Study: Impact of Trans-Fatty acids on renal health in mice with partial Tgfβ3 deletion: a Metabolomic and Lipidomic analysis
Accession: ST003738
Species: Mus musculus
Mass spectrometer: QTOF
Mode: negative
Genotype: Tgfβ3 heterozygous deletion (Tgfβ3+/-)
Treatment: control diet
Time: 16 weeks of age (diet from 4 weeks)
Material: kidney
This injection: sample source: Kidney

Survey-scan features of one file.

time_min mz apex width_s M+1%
4.46 451.283 6.5e3 20 31
4.51 594.378 6.0e3 12 39
4.61 464.315 2.4e4 11 29
4.66 630.378 6.8e3 18 39
4.90 417.224 1.9e4 11 22
4.90 458.198 1.5e4 9 28
4.90 415.228 1.1e4 10 24
4.91 281.249 2.6e4 10 20
4.91 443.223 1.4e4 12 25
4.91 427.179 1.3e4 11 27
4.91 472.177 1.2e4 10 29
4.91 429.244 7.8e3 10 24
4.96 561.301 6.6e3 12 37
4.98 502.224 2.8e4 9 27
4.98 473.272 1.2e4 10 25
4.98 492.195 1.1e4 9 38
5.45 533.292 7.2e3 12 34
5.46 465.306 2.0e5 11 27
5.48 180.974 1.3e4 438 -
5.70 872.528 6.3e3 34 46
5.98 355.029 1.0e4 36 -
6.03 281.010 7.8e3 37 -
6.05 373.954 5.9e3 36 -
6.26 419.240 1.4e4 12 22
6.26 445.239 1.2e4 13 27
6.26 283.264 1.2e4 11 22
6.26 460.213 1.1e4 11 27
6.26 474.193 9.2e3 12 27
6.26 417.244 8.4e3 12 20
6.26 431.260 6.7e3 11 29
6.28 429.195 8.0e3 12 25
6.50 931.519 6.3e3 23 60
6.95 834.548 9.4e3 31 46
7.03 832.534 9.4e3 39 -
7.23 828.537 6.6e3 74 53
7.40 355.029 1.1e4 146 -
7.41 813.512 7.1e3 29 -
7.46 812.508 1.6e4 28 -
7.51 814.522 8.6e3 78 -
7.58 900.576 6.7e3 60 54
